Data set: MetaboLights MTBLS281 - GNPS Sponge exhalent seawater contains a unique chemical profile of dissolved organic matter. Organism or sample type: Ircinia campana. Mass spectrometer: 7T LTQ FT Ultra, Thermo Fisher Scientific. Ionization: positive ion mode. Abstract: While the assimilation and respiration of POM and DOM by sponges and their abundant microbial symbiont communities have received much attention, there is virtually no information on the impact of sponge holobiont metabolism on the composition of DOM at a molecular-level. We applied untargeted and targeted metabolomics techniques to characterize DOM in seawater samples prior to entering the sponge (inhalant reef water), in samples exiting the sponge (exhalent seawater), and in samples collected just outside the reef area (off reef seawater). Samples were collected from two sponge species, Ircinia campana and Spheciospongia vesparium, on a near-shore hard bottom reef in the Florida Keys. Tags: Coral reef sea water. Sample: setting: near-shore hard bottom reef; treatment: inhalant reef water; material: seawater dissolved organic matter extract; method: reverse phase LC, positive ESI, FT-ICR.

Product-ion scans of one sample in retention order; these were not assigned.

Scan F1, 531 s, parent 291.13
1) 203.1646;0.060
2) 205.0200;0.872
3) 229.2043;0.055
4) 230.0902;0.064
5) 231.0103;0.247
6) 233.0652;0.071
7) 244.0729;0.086
8) 245.0887;0.211
9) 246.1268;0.130
10) 247.0360;0.182
11) 254.2934;0.067
12) 260.1495;0.056
13) 261.0950;0.252
14) 262.0995;0.068
15) 263.1105;0.113
16) 272.2289;0.414
17) 273.0638;1.000
18) 274.2065;0.096

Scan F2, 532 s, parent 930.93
1) 495.5174;0.065
2) 587.9276;0.053
3) 688.5293;0.054
4) 800.4328;0.067
5) 840.6597;0.082
6) 862.7478;0.064
7) 865.4630;0.055
8) 870.3205;0.048
9) 876.0339;0.087
10) 877.2740;0.076
11) 884.0165;0.182
12) 886.3172;0.107
13) 894.1384;0.131
14) 895.0964;0.201
15) 900.1455;0.257
16) 908.0516;0.083
17) 912.2016;1.000
18) 913.3044;0.205

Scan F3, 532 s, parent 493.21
1) 229.0390;0.282
2) 247.0556;1.000
3) 429.1701;0.039
4) 431.2874;0.033
5) 432.2335;0.029
6) 433.1235;0.027
7) 445.0994;0.030
8) 447.1274;0.075
9) 449.1417;0.082
10) 457.1090;0.125
11) 458.1752;0.047
12) 462.3048;0.031
13) 463.2246;0.056
14) 465.1327;0.029
15) 474.3418;0.090
16) 475.0886;0.805
17) 476.1021;0.101
18) 483.7809;0.059

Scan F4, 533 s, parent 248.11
1) 229.0839;0.442
2) 230.0726;1.000

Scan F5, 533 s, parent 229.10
1) 98.8961;0.172
2) 124.9787;0.066
3) 126.9587;0.048
4) 142.9236;0.067
5) 150.9993;0.087
6) 167.0344;0.112
7) 168.0214;0.520
8) 169.0248;0.223
9) 182.9874;0.086
10) 185.0107;0.074
11) 186.0427;0.208
12) 187.0384;0.095
13) 193.0408;0.110
14) 195.0815;0.105
15) 200.9670;0.368
16) 210.0379;0.070
17) 210.9863;1.000
18) 212.0004;0.093

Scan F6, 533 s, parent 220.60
1) 162.0386;0.024
2) 174.0486;0.053
3) 175.0419;0.028
4) 178.0029;0.036
5) 192.0355;0.023
6) 193.0740;0.027
7) 202.0499;1.000
8) 203.1174;0.322

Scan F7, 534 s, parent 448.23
1) 211.0606;0.039
2) 220.0983;0.187
3) 384.2224;0.065
4) 385.1467;0.041
5) 386.1323;0.063
6) 387.1731;0.045
7) 389.1424;0.040
8) 395.0668;0.042
9) 402.1616;0.059
10) 403.1854;0.088
11) 404.2658;0.133
12) 412.2233;0.219
13) 413.1206;0.064
14) 418.2242;0.104
15) 419.2545;0.040
16) 429.2928;0.128
17) 430.2368;1.000
18) 431.1902;0.247

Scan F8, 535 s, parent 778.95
1) 557.1884;0.061
2) 597.3347;0.041
3) 659.2189;0.042
4) 688.2125;0.041
5) 719.2891;0.048
6) 724.0084;0.060
7) 724.9870;0.136
8) 731.7913;0.052
9) 734.0884;0.174
10) 735.2211;0.094
11) 742.2631;0.150
12) 743.1051;0.203
13) 748.1885;0.083
14) 749.1464;0.045
15) 760.1812;1.000
16) 761.2054;0.546
17) 769.8140;0.044
18) 770.3356;0.048

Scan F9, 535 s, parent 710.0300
1) 625.2075;0.091
2) 628.0157;0.080
3) 629.2383;0.076
4) 630.1636;0.133
5) 650.1472;0.080
6) 656.5656;0.077
7) 662.1855;0.076
8) 663.3717;0.118
9) 665.3732;0.064
10) 666.1804;0.105
11) 673.1356;0.126
12) 677.9650;0.092
13) 678.6785;0.121
14) 679.3188;0.293
15) 680.2040;0.072
16) 687.4076;0.087
17) 691.1790;0.960
18) 692.1384;1.000

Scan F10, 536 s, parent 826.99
1) 438.1585;0.067
2) 532.0422;0.067
3) 591.1328;0.068
4) 628.6093;0.077
5) 728.0901;0.069
6) 760.1353;0.065
7) 764.4987;0.066
8) 773.9097;0.119
9) 782.2058;0.204
10) 783.5789;0.268
11) 790.1824;0.338
12) 791.1578;0.186
13) 795.8869;0.113
14) 797.2457;0.134
15) 806.2864;0.109
16) 808.2301;0.883
17) 809.2360;1.000
18) 811.5694;0.095

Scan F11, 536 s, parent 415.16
1) 327.3315;0.039
2) 341.1023;0.042
3) 353.0919;0.063
4) 354.1661;0.049
5) 355.2131;0.088
6) 367.3223;0.042
7) 368.1656;0.067
8) 369.1271;0.076
9) 370.1778;0.094
10) 371.2742;0.068
11) 372.1575;0.042
12) 379.0362;0.215
13) 384.2275;0.050
14) 385.2242;0.089
15) 387.2239;0.043
16) 396.2611;0.356
17) 397.1250;1.000
18) 398.2182;0.199

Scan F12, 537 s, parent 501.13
1) 437.0273;0.039
2) 438.2463;0.058
3) 439.0865;0.053
4) 441.3161;0.040
5) 447.1369;0.041
6) 452.3434;0.037
7) 454.1770;0.038
8) 455.0994;0.082
9) 456.2281;0.084
10) 457.2731;0.142
11) 464.2679;0.062
12) 465.0319;0.193
13) 469.1722;0.045
14) 470.3505;0.068
15) 471.2202;0.097
16) 482.2529;0.314
17) 483.1475;1.000
18) 484.1718;0.103

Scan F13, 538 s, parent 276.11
1) 136.0632;0.156
2) 148.0153;0.069
3) 162.1014;0.157
4) 176.0947;0.078
5) 177.0440;0.080
6) 202.1237;0.192
7) 214.2099;0.071
8) 216.0669;0.148
9) 217.0861;0.231
10) 219.9444;0.063
11) 230.1404;0.305
12) 232.0892;0.277
13) 234.1498;0.485
14) 247.1454;0.076
15) 248.2211;0.142
16) 257.1089;0.118
17) 258.1498;1.000
18) 259.0540;0.069

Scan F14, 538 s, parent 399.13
1) 313.2846;0.034
2) 319.2191;0.034
3) 335.0167;0.039
4) 337.1300;0.045
5) 339.2260;0.104
6) 353.1085;0.135
7) 354.1505;0.087
8) 355.2898;0.115
9) 363.0545;0.141
10) 367.0923;0.047
11) 368.1966;0.043
12) 369.1420;0.063
13) 371.2343;0.061
14) 380.2154;0.305
15) 381.1650;1.000
16) 382.1531;0.146
17) 389.6927;0.069
18) 390.2076;0.046

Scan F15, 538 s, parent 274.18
1) 160.1266;0.066
2) 161.1172;0.076
3) 200.2257;0.044
4) 201.0662;0.063
5) 214.0886;0.122
6) 216.0651;0.052
7) 218.1478;0.044
8) 228.0732;0.265
9) 230.1682;0.120
10) 230.9633;0.059
11) 232.1833;0.080
12) 238.0895;0.092
13) 244.1131;0.115
14) 245.0261;0.054
15) 246.1804;0.110
16) 256.0558;1.000
17) 257.0810;0.113
18) 259.1521;0.073

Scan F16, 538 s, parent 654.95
1) 592.1960;0.100
2) 595.2028;0.056
3) 601.0001;0.133
4) 610.1852;0.171
5) 611.2842;0.150
6) 618.0912;0.159
7) 619.0385;0.222
8) 620.2466;0.056
9) 622.1817;0.059
10) 623.0551;0.059
11) 624.3090;0.064
12) 625.2817;0.112
13) 635.5561;0.063
14) 636.2007;1.000
15) 637.1541;0.994
16) 638.2424;0.086
17) 645.2674;0.118
18) 646.3265;0.069

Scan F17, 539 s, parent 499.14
1) 419.2177;0.039
2) 435.2482;0.039
3) 436.3246;0.041
4) 437.2063;0.058
5) 445.0564;0.070
6) 453.0799;0.105
7) 454.1843;0.089
8) 455.3339;0.113
9) 462.2703;0.058
10) 463.1982;0.196
11) 463.8951;0.034
12) 468.2130;0.055
13) 469.1373;0.086
14) 480.1658;0.281
15) 481.0800;1.000
16) 482.1060;0.156
17) 489.5708;0.046
18) 490.3724;0.045

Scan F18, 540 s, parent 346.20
1) 216.2476;0.060
2) 260.1127;0.052
3) 272.1578;0.075
4) 274.1577;0.068
5) 282.1079;0.069
6) 284.1631;0.170
7) 285.2032;0.065
8) 286.1412;0.091
9) 300.1197;0.364
10) 301.1083;0.064
11) 302.1531;0.158
12) 310.0904;0.153
13) 310.9653;0.067
14) 316.1785;0.062
15) 318.2445;0.062
16) 327.2835;0.195
17) 328.1115;1.000
18) 329.0362;0.229

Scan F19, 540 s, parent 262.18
1) 146.0547;0.102
2) 147.1316;0.039
3) 168.0466;0.115
4) 174.1503;0.072
5) 175.0423;0.031
6) 188.1189;0.057
7) 192.0769;0.033
8) 193.1059;0.095
9) 202.0716;0.064
10) 206.1115;0.065
11) 216.1251;0.363
12) 217.0539;0.037
13) 218.0981;0.072
14) 220.0489;0.067
15) 232.0449;0.035
16) 234.1152;0.080
17) 244.0804;1.000
18) 244.9878;0.102

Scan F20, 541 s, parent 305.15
1) 259.1014;0.037
2) 261.1536;0.021
3) 269.1757;0.122
4) 274.1615;0.033
5) 275.1719;0.025
6) 286.2116;0.086
7) 287.1434;1.000
8) 288.0862;0.022
9) 305.1505;0.133

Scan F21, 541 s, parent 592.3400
1) 190.0552;0.058
2) 234.1868;0.185
3) 374.2460;0.493
4) 375.3074;0.091
5) 376.3047;0.301
6) 406.4056;0.055
7) 530.2373;0.121
8) 532.3534;0.390
9) 533.3427;0.122
10) 546.2726;0.073
11) 548.3089;0.140
12) 556.4124;0.119
13) 557.2889;0.070
14) 562.2510;0.066
15) 563.2944;0.046
16) 574.1398;1.000
17) 575.1633;0.452
18) 582.6949;0.053

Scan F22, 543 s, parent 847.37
1) 680.8204;0.087
2) 705.3513;0.086
3) 765.2495;0.087
4) 767.1992;0.098
5) 775.3912;0.136
6) 799.0815;0.068
7) 803.3436;0.141
8) 809.3225;0.072
9) 811.2422;0.098
10) 812.3052;0.077
11) 815.7721;0.120
12) 817.4286;0.150
13) 818.1953;0.076
14) 823.4732;0.076
15) 829.0925;1.000
16) 829.7557;0.127
17) 830.4393;0.062
18) 837.7940;0.085

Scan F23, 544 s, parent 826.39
1) 382.2311;0.062
2) 484.2608;0.057
3) 501.0482;0.086
4) 746.1812;0.098
5) 760.0847;0.052
6) 764.0958;0.134
7) 773.2485;0.052
8) 780.0253;0.057
9) 781.7462;0.073
10) 782.3072;0.163
11) 790.0192;0.156
12) 790.8312;0.160
13) 793.2440;0.089
14) 795.4230;0.077
15) 796.4490;0.114
16) 797.4198;0.117
17) 808.2238;1.000
18) 809.3203;0.192

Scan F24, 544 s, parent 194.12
1) 148.0304;0.330
2) 166.0027;0.098
3) 176.0021;1.000

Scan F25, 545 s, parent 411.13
1) 347.0815;0.052
2) 348.0627;0.048
3) 349.0991;0.065
4) 351.1625;0.053
5) 352.1259;0.041
6) 364.1634;0.053
7) 365.1103;0.117
8) 366.1209;0.099
9) 367.1475;0.111
10) 374.3136;0.057
11) 375.1492;0.109
12) 379.2607;0.048
13) 380.1687;0.073
14) 381.2339;0.090
15) 383.2513;0.040
16) 392.0919;0.339
17) 393.0538;1.000
18) 394.2076;0.063

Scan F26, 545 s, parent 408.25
1) 328.2503;0.030
2) 346.1589;0.086
3) 347.1289;0.024
4) 348.1355;0.067
5) 349.2901;0.025
6) 360.2494;0.027
7) 362.1161;0.188
8) 363.1391;0.055
9) 364.1340;0.123
10) 365.2025;0.028
11) 372.1389;0.111
12) 373.1530;0.040
13) 376.0694;0.052
14) 378.0151;0.073
15) 381.1292;0.024
16) 389.2354;0.036
17) 390.1380;1.000
18) 391.0121;0.185

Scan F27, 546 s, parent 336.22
1) 204.0618;0.022
2) 222.1277;0.073
3) 236.1142;0.071
4) 248.2038;0.057
5) 250.2527;0.041
6) 262.1237;0.063
7) 272.1497;0.071
8) 274.0757;0.027
9) 276.1456;0.031
10) 290.2173;0.120
11) 292.1833;0.078
12) 300.1285;0.254
13) 304.0957;0.022
14) 306.2187;0.026
15) 317.2532;0.103
16) 318.2048;1.000
17) 319.0804;0.073
18) 336.2155;0.081

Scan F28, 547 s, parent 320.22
1) 204.1344;0.023
2) 230.2861;0.027
3) 242.1202;0.022
4) 246.0571;0.031
5) 256.1612;0.034
6) 258.0878;0.037
7) 260.0797;0.096
8) 262.1852;0.039
9) 274.1772;0.145
10) 276.1233;0.081
11) 284.2401;0.054
12) 285.1042;0.033
13) 288.3137;0.044
14) 290.1673;0.052
15) 292.1694;0.049
16) 302.1334;1.000
17) 303.1341;0.102
18) 311.1498;0.036

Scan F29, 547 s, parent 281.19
1) 154.0583;0.106
2) 202.9850;0.040
3) 219.1871;0.066
4) 221.1097;0.067
5) 222.2111;0.044
6) 234.1930;0.041
7) 235.1685;0.358
8) 236.1433;0.060
9) 237.1714;0.143
10) 238.1326;0.060
11) 245.0603;0.113
12) 249.0912;0.076
13) 251.1730;0.158
14) 253.1086;0.185
15) 262.2528;0.113
16) 263.0771;1.000
17) 264.1472;0.156
18) 272.1572;0.052

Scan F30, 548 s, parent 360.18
1) 147.0305;0.029
2) 148.0839;0.031
3) 188.0575;0.030
4) 241.1111;0.031
5) 254.1723;0.029
6) 298.1916;0.064
7) 300.1638;0.035
8) 314.1364;0.083
9) 315.2242;0.046
10) 316.1908;0.114
11) 317.2068;0.032
12) 324.1350;0.123
13) 325.0166;0.038
14) 332.1231;0.027
15) 341.1643;0.087
16) 342.1209;1.000
17) 343.0673;0.139
18) 360.1844;0.094
